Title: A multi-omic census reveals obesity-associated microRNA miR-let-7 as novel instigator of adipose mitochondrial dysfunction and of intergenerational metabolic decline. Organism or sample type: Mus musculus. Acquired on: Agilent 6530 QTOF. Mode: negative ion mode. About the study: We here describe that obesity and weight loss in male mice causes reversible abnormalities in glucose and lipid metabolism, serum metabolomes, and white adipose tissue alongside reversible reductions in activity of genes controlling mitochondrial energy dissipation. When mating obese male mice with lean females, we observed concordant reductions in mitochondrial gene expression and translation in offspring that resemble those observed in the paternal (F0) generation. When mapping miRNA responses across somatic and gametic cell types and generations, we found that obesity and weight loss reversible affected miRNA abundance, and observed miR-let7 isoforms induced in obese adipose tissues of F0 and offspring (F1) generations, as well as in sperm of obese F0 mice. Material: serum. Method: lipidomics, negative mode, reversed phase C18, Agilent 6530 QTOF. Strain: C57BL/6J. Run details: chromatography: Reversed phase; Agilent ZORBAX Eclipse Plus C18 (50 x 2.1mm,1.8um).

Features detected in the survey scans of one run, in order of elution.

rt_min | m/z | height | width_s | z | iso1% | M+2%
9.32 | 605.006 | 1.2e3 | 7 | - | - | -
9.33 | 642.995 | 1.2e3 | 88 | - | - | -
9.33 | 383.173 | 1.2e3 | 36 | - | - | -
9.34 | 209.005 | 2.7e3 | 233 | - | - | -
9.34 | 383.012 | 1.2e3 | 52 | - | - | -
9.34 | 397.226 | 1.2e3 | 6 | - | - | -
9.34 | 401.138 | 1.1e3 | 4 | - | - | -
9.35 | 305.163 | 2.1e3 | 9 | - | - | -
9.36 | 225.014 | 1.7e3 | 5 | - | - | -
9.36 | 160.058 | 1.4e3 | 10 | - | - | -
9.36 | 409.307 | 1.3e3 | 4 | - | - | -
9.36 | 202.031 | 1.4e3 | 6 | - | - | -
9.38 | 203.027 | 2.0e3 | 29 | - | - | -
9.38 | 160.978 | 1.9e3 | 3 | - | - | -
9.38 | 192.961 | 1.1e3 | 7 | - | - | -
9.39 | 277.184 | 2.0e3 | 40 | - | - | -
9.39 | 299.144 | 1.6e3 | 3 | - | - | -
9.39 | 337.232 | 1.3e3 | 11 | - | - | -
9.39 | 238.999 | 1.1e3 | 3 | - | - | -
9.41 | 449.001 | 2.4e3 | 105 | - | - | -
9.41 | 340.125 | 1.7e3 | 112 | - | - | -
9.41 | 403.120 | 1.4e3 | 29 | - | - | -
9.41 | 233.027 | 1.1e3 | 7 | - | - | -
9.42 | 174.003 | 1.7e3 | 15 | - | - | -
9.43 | 482.151 | 1.6e3 | 23 | - | - | -
9.43 | 240.978 | 1.4e3 | 16 | - | - | -
9.43 | 284.990 | 1.3e3 | 13 | - | - | -
9.43 | 238.996 | 1.3e3 | 5 | - | - | -
9.44 | 301.010 | 1.6e3 | 34 | - | - | -
9.45 | 220.999 | 1.8e3 | 17 | - | - | -
9.45 | 305.216 | 2.9e3 | 25 | - | - | -
9.45 | 217.122 | 2.7e3 | 10 | - | - | -
9.45 | 253.032 | 1.7e3 | 10 | - | - | -
9.45 | 146.970 | 1.3e3 | 8 | - | - | -
9.45 | 467.309 | 1.3e3 | 11 | - | - | -
9.45 | 430.156 | 1.3e3 | 30 | - | - | -
9.45 | 181.073 | 1.2e3 | 7 | - | - | -
9.45 | 389.024 | 1.2e3 | 22 | - | - | -
9.45 | 745.005 | 1.1e3 | 12 | - | - | -
9.46 | 225.019 | 1.5e3 | 3 | - | - | -
9.47 | 766.727 | 2.6e3 | 7 | 1 | 60 | -
9.47 | 299.143 | 1.5e3 | 7 | - | - | -
9.49 | 155.005 | 2.6e3 | 8 | - | - | -
9.50 | 736.713 | 1.4e3 | 10 | - | - | -
9.50 | 239.001 | 1.3e3 | 7 | - | - | -
9.50 | 605.003 | 1.3e3 | 23 | - | - | -
9.50 | 311.165 | 1.3e3 | 4 | - | - | -
9.50 | 686.997 | 1.1e3 | 4 | - | - | -
9.51 | 447.022 | 1.5e3 | 2 | - | - | -
9.53 | 219.006 | 1.6e3 | 5 | - | - | -
9.55 | 447.032 | 1.6e3 | 4 | - | - | -
9.55 | 181.068 | 1.3e3 | 6 | - | - | -
9.55 | 745.008 | 1.2e3 | 4 | - | - | -
9.56 | 305.163 | 2.2e3 | 5 | - | - | -
9.56 | 796.737 | 1.6e3 | 10 | - | - | -
9.56 | 642.995 | 1.5e3 | 24 | - | - | -
9.56 | 401.138 | 1.2e3 | 12 | - | - | -
9.56 | 301.006 | 1.1e3 | 4 | - | - | -
9.57 | 113.071 | 2.4e3 | 13 | - | - | -
9.57 | 297.086 | 1.4e3 | 7 | - | - | -
9.57 | 240.980 | 1.3e3 | 4 | - | - | -
9.58 | 675.020 | 1.2e3 | 54 | - | - | -
9.58 | 182.991 | 1.1e3 | 10 | - | - | -
9.59 | 202.031 | 1.5e3 | 13 | - | - | -
9.60 | 288.013 | 1.6e3 | 7 | - | - | -
9.60 | 337.231 | 1.5e3 | 5 | - | - | -
9.60 | 611.311 | 1.7e3 | 87 | - | - | -
9.60 | 159.109 | 1.3e3 | 17 | - | - | -
9.60 | 520.962 | 1.3e3 | 9 | - | - | -
9.60 | 269.245 | 1.2e3 | 11 | - | - | -
9.60 | 487.303 | 1.1e3 | 2 | - | - | -
9.61 | 523.002 | 1.5e3 | 28 | - | - | -
9.61 | 560.997 | 1.1e3 | 3 | - | - | -
9.62 | 365.028 | 1.9e3 | 20 | - | - | -
9.62 | 219.008 | 1.7e3 | 10 | - | - | -
9.62 | 307.028 | 1.7e3 | 17 | - | - | -
9.62 | 356.966 | 1.3e3 | 20 | - | - | -
9.63 | 101.002 | 2.4e3 | 21 | - | - | -
9.63 | 220.997 | 1.7e3 | 5 | - | - | -
9.63 | 225.019 | 1.6e3 | 5 | - | - | -
9.63 | 390.002 | 1.4e3 | 18 | - | - | -
9.63 | 423.133 | 1.3e3 | 8 | - | - | -
9.63 | 859.007 | 1.2e3 | 33 | - | - | -
9.64 | 1176.782 | 1.6e3 | 35 | - | - | -
9.64 | 240.977 | 1.5e3 | 8 | - | - | -
9.64 | 227.200 | 1.1e3 | 17 | - | - | -
9.65 | 240.096 | 1.8e3 | 6 | - | - | -
9.65 | 421.157 | 1.7e3 | 60 | - | - | -
9.65 | 150.999 | 1.6e3 | 43 | - | - | -
9.65 | 499.031 | 1.4e3 | 12 | - | - | -
9.65 | 382.132 | 1.1e3 | 23 | - | - | -
9.65 | 128.034 | 1.1e3 | 15 | - | - | -
9.65 | 217.122 | 2.6e3 | 6 | - | - | -
9.66 | 299.142 | 1.4e3 | 4 | - | - | -
9.66 | 225.996 | 1.2e3 | 20 | - | - | -
9.67 | 499.169 | 1.5e3 | 103 | - | - | -
9.67 | 471.028 | 1.3e3 | 13 | - | - | -
9.67 | 731.018 | 1.1e3 | 3 | - | - | -
9.68 | 198.035 | 1.1e3 | 4 | - | - | -
9.69 | 113.072 | 2.6e3 | 18 | - | - | -
9.69 | 567.010 | 2.1e3 | 48 | - | - | -
9.69 | 198.975 | 1.4e3 | 10 | - | - | -
9.69 | 241.216 | 1.2e3 | 22 | - | - | -
9.69 | 100.999 | 2.1e3 | 8 | - | - | -
9.69 | 219.005 | 1.5e3 | 5 | - | - | -
9.69 | 374.016 | 1.1e3 | 7 | - | - | -
9.70 | 423.132 | 1.4e3 | 11 | - | - | -
9.70 | 523.006 | 1.4e3 | 3 | - | - | -
9.70 | 171.097 | 1.1e3 | 4 | - | - | -
9.72 | 179.057 | 1.7e3 | 57 | - | - | -
9.73 | 212.096 | 1.1e3 | 9 | - | - | -
9.74 | 155.001 | 2.9e3 | 42 | - | - | -
9.74 | 309.175 | 2.2e3 | 35 | - | - | -
9.74 | 415.306 | 1.4e3 | 128 | - | - | -
9.74 | 766.728 | 2.6e3 | 8 | 1 | 56 | -
9.74 | 375.179 | 1.6e3 | 40 | - | - | -
9.75 | 531.002 | 2.0e3 | 57 | - | - | -
9.75 | 160.060 | 1.2e3 | 9 | - | - | -
9.76 | 522.998 | 1.7e3 | 6 | - | - | -
9.76 | 238.996 | 1.3e3 | 8 | - | - | -
9.76 | 226.000 | 1.1e3 | 3 | - | - | -
9.77 | 786.709 | 1.5e3 | 7 | - | - | -
9.77 | 864.733 | 1.4e3 | 4 | - | - | -
9.77 | 363.250 | 1.1e3 | 104 | - | - | -
9.78 | 750.733 | 1.9e3 | 8 | 1 | 49 | -
9.78 | 383.172 | 1.4e3 | 32 | - | - | -
9.78 | 813.732 | 1.1e3 | 4 | - | - | -
9.79 | 248.961 | 3.0e3 | 175 | - | - | -
9.79 | 810.755 | 2.5e3 | 8 | 1 | 57 | 24
9.79 | 240.980 | 1.3e3 | 4 | - | - | -
9.79 | 192.958 | 1.2e3 | 3 | - | - | -
9.79 | 101.001 | 2.2e3 | 8 | - | - | -
9.79 | 174.002 | 1.9e3 | 62 | - | - | -
9.79 | 288.014 | 1.8e3 | 13 | - | - | -
9.79 | 253.035 | 1.6e3 | 6 | - | - | -
9.79 | 219.003 | 1.5e3 | 3 | - | - | -
9.79 | 403.121 | 1.3e3 | 7 | - | - | -
9.80 | 605.009 | 1.3e3 | 7 | - | - | -
9.80 | 299.147 | 1.2e3 | 6 | - | - | -
9.81 | 221.000 | 1.7e3 | 20 | - | - | -
9.81 | 169.065 | 1.1e3 | 4 | - | - | -
9.82 | 307.024 | 1.2e3 | 5 | - | - | -
9.82 | 146.971 | 1.2e3 | 21 | - | - | -
9.83 | 227.201 | 1.1e3 | 16 | - | - | -
9.84 | 745.005 | 1.2e3 | 16 | - | - | -
9.84 | 341.111 | 2.3e3 | 147 | - | - | -
9.84 | 195.081 | 1.4e3 | 16 | - | - | -
9.84 | 602.972 | 1.3e3 | 6 | - | - | -
9.84 | 390.003 | 1.2e3 | 8 | - | - | -
9.85 | 337.229 | 1.3e3 | 23 | - | - | -
9.86 | 203.029 | 1.7e3 | 16 | - | - | -
9.86 | 274.964 | 1.2e3 | 41 | - | - | -
9.87 | 358.997 | 2.4e3 | 97 | - | - | -
9.88 | 389.025 | 1.4e3 | 20 | - | - | -
9.89 | 159.076 | 1.9e3 | 4 | - | - | -
9.89 | 1176.781 | 1.6e3 | 81 | - | - | -
9.89 | 325.182 | 1.2e3 | 6 | - | - | -
9.89 | 806.996 | 1.3e3 | 54 | - | - | -
9.89 | 430.155 | 1.1e3 | 13 | - | - | -
9.90 | 202.028 | 1.4e3 | 4 | - | - | -
9.90 | 663.023 | 1.1e3 | 8 | - | - | -
9.90 | 465.016 | 1.1e3 | 11 | - | - | -
9.91 | 195.086 | 1.3e3 | 3 | - | - | -
9.91 | 282.975 | 1.2e3 | 32 | - | - | -
9.92 | 181.071 | 1.6e3 | 46 | - | - | -
9.92 | 745.003 | 1.2e3 | 6 | - | - | -
9.94 | 560.992 | 1.4e3 | 21 | - | - | -
9.94 | 581.030 | 1.4e3 | 17 | - | - | -
9.94 | 192.960 | 1.2e3 | 13 | - | - | -
9.95 | 217.122 | 2.7e3 | 19 | - | - | -
9.95 | 663.009 | 1.1e3 | 5 | - | - | -
9.95 | 212.098 | 1.1e3 | 16 | - | - | -
9.96 | 101.003 | 2.2e3 | 9 | - | - | -
9.96 | 478.989 | 1.5e3 | 73 | - | - | -
9.96 | 160.060 | 1.3e3 | 7 | - | - | -
9.96 | 325.180 | 1.2e3 | 6 | - | - | -
9.96 | 611.019 | 1.1e3 | 18 | - | - | -
9.97 | 198.975 | 1.9e3 | 72 | - | - | -
9.97 | 389.031 | 1.4e3 | 7 | - | - | -
9.97 | 299.143 | 1.4e3 | 6 | - | - | -
9.97 | 1079.969 | 1.2e3 | 7 | - | - | -
9.98 | 283.031 | 3.0e3 | 101 | - | - | -
9.98 | 403.004 | 2.9e3 | 88 | - | - | -
9.98 | 365.030 | 2.1e3 | 14 | - | - | -
9.98 | 780.738 | 1.1e3 | 4 | - | - | -
9.99 | 219.004 | 1.4e3 | 9 | - | - | -
10.00 | 772.995 | 1.3e3 | 50 | - | - | -
10.00 | 465.011 | 1.1e3 | 2 | - | - | -
10.00 | 195.087 | 1.1e3 | 2 | - | - | -
10.00 | 225.995 | 1.1e3 | 9 | - | - | -
10.01 | 826.998 | 1.2e3 | 36 | - | - | -
10.02 | 225.017 | 1.7e3 | 16 | - | - | -
10.02 | 454.119 | 1.4e3 | 48 | - | - | -
10.02 | 227.199 | 1.1e3 | 7 | - | - | -
10.03 | 297.084 | 1.7e3 | 58 | - | - | -
10.03 | 438.973 | 1.3e3 | 5 | - | - | -
10.03 | 301.013 | 1.4e3 | 5 | - | - | -
10.03 | 724.997 | 1.3e3 | 51 | - | - | -
10.03 | 234.979 | 1.3e3 | 4 | - | - | -
10.03 | 757.022 | 1.2e3 | 56 | - | - | -
